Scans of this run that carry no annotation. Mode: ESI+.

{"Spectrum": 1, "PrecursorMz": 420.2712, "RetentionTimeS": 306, "mz": [98.9454,100.9619,112.9628,130.9763,148.9884,167.0007,179.0176,211.1245,289.9372,393.9639], "intensity": [25,12,11,100,98,39,35,14,11,17]}

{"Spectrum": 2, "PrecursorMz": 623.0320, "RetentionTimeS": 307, "mz": [331.9434,393.9631,413.9704,415.9669,455.9836,475.9897,477.9854,540.0037,558.0156,623.0310], "intensity": [13,23,16,14,20,25,39,100,33,83]}

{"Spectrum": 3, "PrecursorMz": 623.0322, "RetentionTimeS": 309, "mz": [331.9442,393.9638,413.9702,415.9662,455.9831,475.9898,477.9854,540.0042,558.0143,623.0315], "intensity": [13,25,16,14,23,23,41,100,35,88]}

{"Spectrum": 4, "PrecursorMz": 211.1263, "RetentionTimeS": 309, "mz": [70.0321,86.0654,98.0306,114.0636,138.1031,153.0422,154.0516,155.1323,183.1298,211.1267], "intensity": [74,26,100,38,80,16,83,16,33,66]}

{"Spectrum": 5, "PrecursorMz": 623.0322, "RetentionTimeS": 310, "mz": [331.9440,393.9631,413.9705,415.9654,455.9823,475.9899,477.9859,540.0040,558.0149,623.0315], "intensity": [13,24,15,15,21,22,38,100,34,86]}

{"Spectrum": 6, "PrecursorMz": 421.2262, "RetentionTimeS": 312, "mz": [112.9638,130.9768,146.9590,148.9884,166.9997,211.1270,221.0377,321.1346,373.9592,421.2251], "intensity": [20,100,15,51,23,17,14,15,16,22]}

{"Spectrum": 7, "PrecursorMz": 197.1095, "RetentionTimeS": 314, "mz": [70.0312,72.0475,98.0303,124.0869,141.1150,153.0444,154.0506,155.0569,169.1130,197.1095], "intensity": [51,24,69,45,16,19,100,10,27,32]}

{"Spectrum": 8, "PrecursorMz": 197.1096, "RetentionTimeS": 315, "mz": [70.0315,72.0477,98.0310,124.0863,137.0463,153.0424,154.0500,155.0547,169.1103,197.1109], "intensity": [44,21,42,42,13,16,100,7,20,37]}

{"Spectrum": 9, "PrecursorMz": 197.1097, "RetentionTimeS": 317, "mz": [70.0310,72.0466,98.0309,124.0859,141.1134,153.0453,154.0514,155.0562,169.1122,197.1096], "intensity": [51,16,62,52,24,18,100,15,31,42]}

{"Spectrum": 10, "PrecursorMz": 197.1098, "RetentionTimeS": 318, "mz": [70.0319,72.0469,98.0311,124.0862,137.0483,152.0851,153.0428,154.0502,169.1110,197.1108], "intensity": [64,14,73,65,10,14,26,100,28,29]}

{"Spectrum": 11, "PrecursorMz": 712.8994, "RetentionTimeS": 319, "mz": [86.0657,129.0778,199.1625,201.1038,229.1016,231.0635,286.1255,299.2471,302.1075,417.1351], "intensity": [34,33,19,58,20,100,23,27,44,60]}

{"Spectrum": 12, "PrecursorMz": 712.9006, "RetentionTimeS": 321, "mz": [86.0647,201.1053,229.1033,231.0629,247.0616,258.0954,286.1286,299.2453,302.1061,417.1363], "intensity": [46,44,25,100,21,21,24,33,44,64]}

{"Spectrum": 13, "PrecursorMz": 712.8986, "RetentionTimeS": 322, "mz": [86.0651,129.0759,201.1052,229.1017,231.0637,284.1497,299.2480,302.1049,399.1286,417.1380], "intensity": [41,21,38,24,100,20,36,36,28,34]}

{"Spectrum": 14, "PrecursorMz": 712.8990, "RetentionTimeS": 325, "mz": [86.0647,129.0780,199.1615,201.1043,229.1003,231.0631,258.0929,299.2440,302.1048,417.1377], "intensity": [53,35,20,49,24,100,26,56,40,57]}

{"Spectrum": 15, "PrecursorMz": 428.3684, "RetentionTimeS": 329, "mz": [95.0552,171.0400,309.2681,310.2715,324.3140,428.3639], "intensity": [5,5,100,23,6,9]}

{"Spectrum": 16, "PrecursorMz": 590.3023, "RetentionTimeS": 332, "mz": [86.0627,244.0703,311.2837,312.2877,313.2893,510.3432,547.2837], "intensity": [2,3,100,20,2,4,5]}

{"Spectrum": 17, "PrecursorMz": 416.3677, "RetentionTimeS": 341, "mz": [70.0327,114.0637,119.0580,132.0768,133.0811,251.0333,307.0990,311.2831,312.2857,416.3678], "intensity": [5,5,7,75,8,25,6,100,25,18]}

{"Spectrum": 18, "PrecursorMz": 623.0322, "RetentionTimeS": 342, "mz": [331.9439,393.9633,413.9705,415.9670,455.9833,475.9894,477.9854,540.0039,558.0148,623.0312], "intensity": [13,24,15,13,19,21,36,100,32,86]}

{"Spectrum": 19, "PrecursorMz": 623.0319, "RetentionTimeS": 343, "mz": [331.9437,393.9638,413.9717,415.9654,455.9830,475.9904,477.9849,540.0043,558.0156,623.0325], "intensity": [13,25,14,12,20,25,39,100,33,83]}

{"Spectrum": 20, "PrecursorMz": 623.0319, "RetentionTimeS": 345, "mz": [331.9439,393.9644,413.9708,415.9666,455.9825,475.9895,477.9855,540.0039,558.0150,623.0320], "intensity": [14,23,16,15,22,23,41,100,33,80]}

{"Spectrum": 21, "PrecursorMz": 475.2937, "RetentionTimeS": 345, "mz": [147.0946,251.0318,252.0354,253.0436,307.0977,308.0992,363.1627,364.1671,473.3181], "intensity": [3,100,19,2,97,17,78,24,3]}

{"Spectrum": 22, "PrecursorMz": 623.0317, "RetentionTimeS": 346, "mz": [331.9443,393.9631,413.9703,415.9666,455.9825,475.9888,477.9851,540.0037,558.0149,623.0319], "intensity": [12,25,15,14,20,22,39,100,33,75]}

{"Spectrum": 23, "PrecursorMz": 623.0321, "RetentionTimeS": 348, "mz": [331.9433,393.9628,413.9701,415.9663,455.9829,475.9892,477.9855,540.0038,558.0144,623.0317], "intensity": [14,24,16,14,22,23,37,100,33,76]}

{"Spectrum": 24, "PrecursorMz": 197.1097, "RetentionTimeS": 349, "mz": [70.0316,72.0470,98.0313,124.0863,126.0534,141.1130,153.0433,154.0505,169.1128,197.1094], "intensity": [65,12,48,51,11,12,12,100,34,22]}

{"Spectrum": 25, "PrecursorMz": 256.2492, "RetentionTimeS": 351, "mz": [69.0378,74.0276,88.0437,102.0620,116.0788,128.0250,172.1485,229.0468,256.2489], "intensity": [2,2,6,16,4,2,7,3,100]}

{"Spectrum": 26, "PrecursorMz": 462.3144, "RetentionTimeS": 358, "mz": [223.0497,299.0535,350.1846,351.1850,459.3555,462.3147], "intensity": [6,5,16,5,7,100]}

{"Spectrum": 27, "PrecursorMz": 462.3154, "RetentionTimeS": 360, "mz": [171.1152,299.0444,350.1816,459.3364,462.3143], "intensity": [5,13,20,6,100]}

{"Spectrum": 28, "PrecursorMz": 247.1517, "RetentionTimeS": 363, "mz": [70.0302,98.0304,103.0252,120.0549,124.0609,125.0645,148.0645,153.0434,154.0510,172.0900], "intensity": [12,9,12,35,100,8,21,7,17,9]}

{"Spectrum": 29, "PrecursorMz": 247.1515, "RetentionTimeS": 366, "mz": [70.0318,98.0322,120.0544,124.0609,125.0614,148.0627,154.0498,165.0878], "intensity": [7,9,28,100,13,24,26,5]}

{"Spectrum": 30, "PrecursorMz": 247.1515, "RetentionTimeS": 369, "mz": [70.0313,98.0292,103.0260,120.0549,124.0609,125.0648,148.0640,154.0527,165.0901], "intensity": [7,7,4,30,100,7,14,16,5]}

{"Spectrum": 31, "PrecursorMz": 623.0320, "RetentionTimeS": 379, "mz": [331.9442,393.9639,413.9716,415.9661,455.9835,475.9897,477.9858,540.0039,558.0153,623.0320], "intensity": [12,25,14,14,21,23,39,100,33,75]}

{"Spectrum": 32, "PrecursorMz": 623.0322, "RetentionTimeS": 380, "mz": [331.9442,393.9631,413.9712,415.9667,455.9828,475.9899,477.9851,540.0042,558.0160,623.0326], "intensity": [15,25,17,14,21,24,40,100,33,88]}

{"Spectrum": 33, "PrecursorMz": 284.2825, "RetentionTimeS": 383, "mz": [88.0446,102.0617,116.0795,130.0980,158.1333,172.1474,214.2019,284.2820], "intensity": [12,12,5,5,3,3,3,100]}

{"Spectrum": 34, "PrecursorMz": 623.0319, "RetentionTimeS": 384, "mz": [331.9441,393.9639,413.9700,415.9672,455.9828,475.9886,477.9856,540.0040,558.0156,623.0316], "intensity": [12,24,14,12,19,21,38,100,31,80]}

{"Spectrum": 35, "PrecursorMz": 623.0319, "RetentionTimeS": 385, "mz": [331.9438,393.9635,413.9707,415.9652,455.9825,475.9904,477.9852,540.0037,558.0143,623.0322], "intensity": [12,22,15,14,20,23,40,100,32,79]}

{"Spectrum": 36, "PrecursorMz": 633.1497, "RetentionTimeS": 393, "mz": [223.0456,225.0410,286.9941,299.0519,300.0492,301.0500,355.0610,356.0642,357.0584,633.1473], "intensity": [7,7,7,7,7,8,12,10,19,100]}

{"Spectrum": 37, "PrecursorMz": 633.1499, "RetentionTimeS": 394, "mz": [223.0478,225.0277,284.9994,286.9924,300.0529,301.0480,355.0635,356.0621,357.0596,633.1493], "intensity": [10,8,8,16,8,10,13,9,22,100]}

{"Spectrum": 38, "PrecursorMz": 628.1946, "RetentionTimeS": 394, "mz": [223.0465,225.0275,266.9835,281.0366,284.9957,299.0501,355.0606,356.0617,357.0579,359.0211], "intensity": [52,40,15,19,55,59,100,38,25,24]}

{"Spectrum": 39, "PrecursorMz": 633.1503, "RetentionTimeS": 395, "mz": [223.0454,225.0408,286.9958,299.0503,301.0486,355.0600,356.0605,357.0587,361.0178,633.1499], "intensity": [15,10,13,15,14,15,16,29,9,100]}

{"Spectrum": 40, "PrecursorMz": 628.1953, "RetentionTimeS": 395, "mz": [223.0474,225.0265,266.9873,284.9972,299.0504,300.0519,355.0607,356.0633,357.0605,359.0185], "intensity": [56,32,16,54,60,16,100,37,22,27]}

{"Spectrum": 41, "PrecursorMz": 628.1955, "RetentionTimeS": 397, "mz": [223.0461,225.0255,266.9835,284.9955,299.0497,355.0612,356.0612,357.0569,359.0196,625.0330], "intensity": [61,61,21,56,75,100,42,25,40,42]}

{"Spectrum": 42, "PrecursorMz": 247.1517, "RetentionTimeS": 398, "mz": [83.0284,98.0309,107.0333,120.0547,124.0607,125.0638,148.0635,153.0416,154.0506,165.0900], "intensity": [5,8,7,16,100,7,18,5,17,7]}

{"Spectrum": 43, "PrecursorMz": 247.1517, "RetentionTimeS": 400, "mz": [83.0287,103.0257,107.0320,120.0544,124.0607,125.0621,148.0626,154.0492,155.0549,165.0918], "intensity": [4,7,4,21,100,5,22,11,4,9]}

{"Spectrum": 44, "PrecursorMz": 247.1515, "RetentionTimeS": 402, "mz": [83.0280,98.0320,107.0311,120.0546,124.0611,125.0620,148.0645,153.0442,154.0493,165.0923], "intensity": [7,4,11,15,100,5,27,5,17,7]}

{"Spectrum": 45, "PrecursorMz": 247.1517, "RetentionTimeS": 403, "mz": [83.0269,98.0303,107.0315,120.0549,124.0608,125.0630,148.0636,154.0507,165.0901,172.0904], "intensity": [4,6,8,21,100,4,19,7,5,2]}

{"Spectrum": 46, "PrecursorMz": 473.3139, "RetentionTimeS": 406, "mz": [249.0523,251.0324,305.1184,306.1218,307.0968,361.1838,362.1857,363.1684,417.2463,470.3133], "intensity": [14,23,40,12,17,100,13,14,8,5]}

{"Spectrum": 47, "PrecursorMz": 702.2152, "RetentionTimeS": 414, "mz": [223.0458,225.0279,284.9969,299.0491,355.0606,356.0610,357.0597,359.0195,371.0930,429.0834], "intensity": [49,20,35,57,100,40,20,51,25,18]}

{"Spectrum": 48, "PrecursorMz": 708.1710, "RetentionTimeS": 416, "mz": [299.0478,299.2465,300.2487,313.2623,356.0647,357.0573,358.0604,361.0168,537.4841,708.1710], "intensity": [6,38,10,14,7,12,8,6,8,100]}

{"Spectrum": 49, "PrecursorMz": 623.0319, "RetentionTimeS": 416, "mz": [331.9438,393.9641,413.9713,415.9669,455.9829,475.9897,477.9850,540.0042,558.0150,623.0320], "intensity": [14,25,15,15,22,23,39,100,32,83]}

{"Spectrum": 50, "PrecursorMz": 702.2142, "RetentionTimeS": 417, "mz": [223.0461,225.0259,284.9969,299.0489,355.0621,356.0621,357.0605,359.0208,371.0910,429.0834], "intensity": [41,20,42,50,100,30,19,55,20,18]}

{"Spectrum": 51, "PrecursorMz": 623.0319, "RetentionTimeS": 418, "mz": [331.9438,393.9636,413.9704,415.9666,455.9836,475.9900,477.9855,540.0039,558.0153,623.0317], "intensity": [13,25,15,13,24,24,41,100,33,89]}

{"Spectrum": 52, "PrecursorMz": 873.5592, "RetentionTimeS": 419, "mz": [579.5377,873.5593], "intensity": [2,100]}

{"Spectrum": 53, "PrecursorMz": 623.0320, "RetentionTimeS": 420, "mz": [331.9435,393.9632,413.9699,415.9670,455.9829,475.9891,477.9853,540.0040,558.0148,623.0314], "intensity": [13,24,16,15,21,24,40,100,33,82]}

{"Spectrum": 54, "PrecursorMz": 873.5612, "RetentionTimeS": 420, "mz": [95.0578,873.5599], "intensity": [2,100]}

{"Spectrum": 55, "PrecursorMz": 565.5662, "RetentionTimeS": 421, "mz": [281.2830,282.2672,283.2688,299.2953,309.3145,310.2997,311.3003,312.3097,327.3274,565.5666], "intensity": [16,91,35,22,10,100,21,5,16,7]}

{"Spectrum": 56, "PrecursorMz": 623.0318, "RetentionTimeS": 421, "mz": [331.9447,393.9632,413.9702,415.9657,455.9823,475.9888,477.9854,540.0034,558.0153,623.0312], "intensity": [15,26,17,15,23,25,42,100,34,85]}

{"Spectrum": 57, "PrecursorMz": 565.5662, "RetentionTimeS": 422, "mz": [281.2816,282.2670,283.2670,284.2825,299.2951,309.3153,310.3000,311.3018,327.3269,565.5590], "intensity": [16,100,16,6,18,16,97,28,14,4]}

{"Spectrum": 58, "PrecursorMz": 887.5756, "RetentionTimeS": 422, "mz": [887.5741], "intensity": [100]}

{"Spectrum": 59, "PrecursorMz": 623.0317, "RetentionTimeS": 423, "mz": [331.9428,393.9641,413.9702,415.9668,455.9832,475.9892,477.9847,540.0040,558.0150,623.0313], "intensity": [12,25,15,14,19,23,40,100,34,81]}

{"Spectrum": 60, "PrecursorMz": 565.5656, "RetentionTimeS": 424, "mz": [281.2838,282.2659,283.2711,299.2933,300.2999,309.3165,310.2990,311.3024,327.3275,328.3313], "intensity": [14,93,17,15,7,17,100,25,15,6]}

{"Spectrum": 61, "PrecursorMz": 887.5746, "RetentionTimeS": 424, "mz": [369.2556,370.2545,887.5758], "intensity": [1,1,100]}

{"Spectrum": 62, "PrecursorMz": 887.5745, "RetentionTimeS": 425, "mz": [369.2546,387.2709,887.5748], "intensity": [1,1,100]}

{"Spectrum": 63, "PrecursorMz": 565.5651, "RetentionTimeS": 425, "mz": [281.2828,282.2663,283.2713,299.2943,300.2941,309.3164,310.3003,311.3024,327.3275,328.3304], "intensity": [16,100,24,15,5,17,91,27,16,6]}

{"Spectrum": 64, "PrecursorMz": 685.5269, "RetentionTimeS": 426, "mz": [95.0561,109.0723,127.0133,183.0434,207.1928,299.2461,300.2515,327.2430,369.2555,370.2546], "intensity": [11,12,13,13,11,96,23,29,100,14]}

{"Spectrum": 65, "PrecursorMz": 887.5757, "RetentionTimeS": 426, "mz": [887.5750], "intensity": [100]}

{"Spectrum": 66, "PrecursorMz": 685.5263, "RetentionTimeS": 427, "mz": [95.0555,123.0897,127.0137,183.0453,207.1917,299.2459,300.2497,327.2429,369.2546,370.2581], "intensity": [20,14,13,16,14,100,18,16,93,23]}

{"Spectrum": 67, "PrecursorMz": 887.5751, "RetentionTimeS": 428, "mz": [571.3067,725.5230,887.5750], "intensity": [1,1,100]}

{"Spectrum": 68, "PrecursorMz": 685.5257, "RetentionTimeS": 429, "mz": [97.0718,109.0011,127.0133,183.0428,299.2465,300.2480,311.2874,327.2467,369.2553,370.2589], "intensity": [14,22,16,12,97,19,17,14,100,42]}

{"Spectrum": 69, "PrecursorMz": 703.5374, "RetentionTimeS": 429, "mz": [95.0564,109.0009,127.0131,145.0254,207.1914,225.2044,299.2455,369.2563,370.2585,387.2672], "intensity": [19,20,33,39,20,22,37,100,25,38]}

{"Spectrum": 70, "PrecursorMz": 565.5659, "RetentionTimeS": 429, "mz": [281.2824,282.2665,283.2702,299.2933,300.2975,309.3152,310.2997,311.3033,327.3257,328.3309], "intensity": [16,100,21,18,6,15,98,18,18,6]}

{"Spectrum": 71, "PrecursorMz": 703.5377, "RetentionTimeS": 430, "mz": [108.9998,127.0132,137.1082,145.0257,207.1926,225.2044,299.2464,369.2550,370.2576,387.2637], "intensity": [18,27,19,37,24,18,32,100,22,34]}

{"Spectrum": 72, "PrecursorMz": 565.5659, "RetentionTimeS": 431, "mz": [281.2826,282.2664,283.2691,299.2934,300.2965,309.3155,310.2995,311.3033,327.3257,328.3279], "intensity": [18,97,21,18,4,14,100,28,14,4]}

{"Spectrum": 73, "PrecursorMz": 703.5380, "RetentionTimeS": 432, "mz": [84.9971,95.0552,137.1072,145.0264,207.1906,225.2046,299.2472,369.2548,370.2576,387.2648], "intensity": [17,20,28,33,21,24,21,100,23,32]}

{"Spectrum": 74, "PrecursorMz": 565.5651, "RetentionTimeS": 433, "mz": [281.2819,282.2666,283.2694,299.2944,300.2982,309.3146,310.2995,311.3025,327.3280,565.5662], "intensity": [15,100,18,17,5,15,98,24,17,4]}

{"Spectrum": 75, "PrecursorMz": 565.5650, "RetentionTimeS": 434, "mz": [281.2823,282.2668,283.2701,299.2940,300.2984,309.3155,310.3000,311.3026,327.3269,565.5634], "intensity": [18,96,19,17,5,16,100,26,15,4]}

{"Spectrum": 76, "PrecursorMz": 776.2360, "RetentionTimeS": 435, "mz": [223.0475,284.9974,299.0500,355.0608,356.0611,357.0602,359.0195,360.0207,371.0937,429.0828], "intensity": [23,25,46,100,32,19,36,15,32,23]}

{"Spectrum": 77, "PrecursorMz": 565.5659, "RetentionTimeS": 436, "mz": [281.2827,282.2672,283.2707,299.2944,300.2969,309.3153,310.3005,311.3034,327.3271,328.3297], "intensity": [16,100,20,16,4,16,97,23,16,5]}

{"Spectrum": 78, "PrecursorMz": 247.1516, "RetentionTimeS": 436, "mz": [83.0295,98.0300,107.0333,120.0540,124.0610,125.0647,148.0626,154.0507,165.0924,172.0905], "intensity": [8,4,6,8,100,6,25,12,6,3]}

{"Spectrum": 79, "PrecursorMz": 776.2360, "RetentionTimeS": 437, "mz": [223.0477,284.9975,299.0499,300.0513,355.0612,356.0618,357.0584,359.0208,371.0918,429.0813], "intensity": [31,32,51,15,100,35,25,49,30,25]}

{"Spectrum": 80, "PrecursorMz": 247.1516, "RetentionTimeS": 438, "mz": [83.0290,98.0315,107.0309,120.0541,121.0564,124.0608,125.0623,148.0651,154.0488,165.0913], "intensity": [2,4,4,11,3,100,6,22,3,4]}

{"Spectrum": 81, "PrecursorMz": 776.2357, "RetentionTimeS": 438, "mz": [223.0483,284.9961,299.0502,300.0520,355.0603,356.0605,357.0581,359.0193,371.0913,429.0800], "intensity": [30,21,43,15,100,29,22,26,23,17]}

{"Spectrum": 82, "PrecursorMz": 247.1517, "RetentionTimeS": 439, "mz": [70.0316,83.0279,107.0315,120.0542,124.0613,125.0618,148.0639,149.0666,154.0508,165.0917], "intensity": [2,5,8,12,100,5,20,3,9,9]}

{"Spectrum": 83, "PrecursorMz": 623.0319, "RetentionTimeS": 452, "mz": [331.9434,393.9636,413.9711,415.9672,455.9838,475.9893,477.9854,540.0040,558.0153,623.0316], "intensity": [12,23,16,14,19,22,38,100,34,85]}

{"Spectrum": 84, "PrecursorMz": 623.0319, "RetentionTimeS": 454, "mz": [331.9445,393.9640,413.9701,415.9661,455.9824,475.9892,477.9851,540.0035,558.0150,623.0314], "intensity": [10,23,13,13,18,22,36,100,32,87]}

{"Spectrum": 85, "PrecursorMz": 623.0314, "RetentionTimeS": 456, "mz": [331.9432,393.9635,413.9712,415.9667,455.9828,475.9894,477.9853,540.0035,558.0149,623.0312], "intensity": [14,23,14,14,20,22,37,100,34,79]}

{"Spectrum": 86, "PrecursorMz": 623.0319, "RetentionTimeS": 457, "mz": [331.9437,393.9637,413.9712,415.9661,455.9818,475.9903,477.9847,540.0035,558.0145,623.0307], "intensity": [14,24,16,12,19,23,38,100,34,80]}

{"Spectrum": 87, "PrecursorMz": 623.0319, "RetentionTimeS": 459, "mz": [331.9435,393.9634,413.9711,415.9668,455.9826,475.9902,477.9850,540.0038,558.0148,623.0312], "intensity": [14,24,13,14,21,23,38,100,33,89]}

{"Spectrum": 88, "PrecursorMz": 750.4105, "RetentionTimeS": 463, "mz": [124.0605,579.4576,579.5328,709.3842,710.3860,711.3814,712.3801,713.3930], "intensity": [4,8,3,100,48,49,17,5]}

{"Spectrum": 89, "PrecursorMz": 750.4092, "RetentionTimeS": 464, "mz": [105.0417,124.0605,437.2029,579.4548,693.3474,709.3812,710.3881,711.3828,712.3843,713.3815], "intensity": [3,6,2,5,3,100,44,55,19,6]}

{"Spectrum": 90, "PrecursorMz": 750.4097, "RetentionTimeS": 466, "mz": [124.0593,513.2511,569.3090,709.3821,710.3858,711.3831,712.3846,713.3891], "intensity": [5,3,2,100,53,56,22,3]}

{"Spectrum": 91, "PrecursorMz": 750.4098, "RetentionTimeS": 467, "mz": [124.0616,198.9533,513.2531,693.3527,709.3826,710.3870,711.3804,712.3854,713.3859], "intensity": [4,2,2,2,100,51,65,24,6]}

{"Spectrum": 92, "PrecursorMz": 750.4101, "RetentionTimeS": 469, "mz": [693.3519,709.3824,710.3865,711.3821,712.3870,713.3885], "intensity": [3,100,56,53,20,2]}

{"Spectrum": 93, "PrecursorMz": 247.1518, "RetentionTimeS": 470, "mz": [83.0295,107.0325,120.0550,124.0609,125.0640,148.0637,149.0635,154.0503,165.0940,189.0935], "intensity": [3,10,7,100,8,22,3,5,6,3]}

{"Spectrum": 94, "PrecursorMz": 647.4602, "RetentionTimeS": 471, "mz": [147.0943,291.1036,347.1626,348.1721,403.2328,441.2854,442.2928,608.4255,609.4210,647.4601], "intensity": [7,7,9,8,5,19,5,13,4,100]}

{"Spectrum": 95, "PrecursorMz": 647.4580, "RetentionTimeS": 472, "mz": [147.0924,291.1035,347.1695,403.2325,441.2871,442.2846,591.3914,608.4235,609.4294,647.4587], "intensity": [10,7,17,5,16,6,5,19,10,100]}

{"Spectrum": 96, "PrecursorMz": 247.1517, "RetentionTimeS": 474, "mz": [65.9985,83.0283,107.0314,120.0530,124.0612,125.0637,148.0640,154.0507,165.0913,206.1233], "intensity": [2,4,11,6,100,4,24,2,6,2]}

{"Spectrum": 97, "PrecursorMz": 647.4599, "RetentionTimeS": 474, "mz": [147.0931,189.1444,291.0996,347.1682,441.2849,442.2896,591.4067,608.4233,609.4244,647.4583], "intensity": [9,4,11,24,18,7,4,11,4,100]}

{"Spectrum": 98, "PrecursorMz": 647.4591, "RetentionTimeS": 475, "mz": [147.0933,291.1027,347.1681,348.1711,385.2218,441.2853,442.2885,608.4211,645.5471,647.4581], "intensity": [12,8,10,5,5,20,8,12,4,100]}

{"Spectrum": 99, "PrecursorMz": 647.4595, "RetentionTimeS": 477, "mz": [147.0926,189.1441,291.1027,347.1671,348.1763,385.2181,441.2912,442.2951,608.4181,647.4578], "intensity": [10,6,11,20,6,4,18,5,7,100]}

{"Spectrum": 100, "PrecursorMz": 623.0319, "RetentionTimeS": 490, "mz": [331.9436,393.9633,413.9701,415.9677,455.9820,475.9896,477.9847,540.0042,558.0144,623.0325], "intensity": [15,22,15,15,22,26,41,100,32,92]}

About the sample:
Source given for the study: Skin microbe isolates
Instrument: impact HD
Material: culture extract of skin isolate
Medium: TSB
Setting: human skin isolate
Extract: SPE HLB, 100% MeOH elution
Project: Human Skin Microbiome Isolates
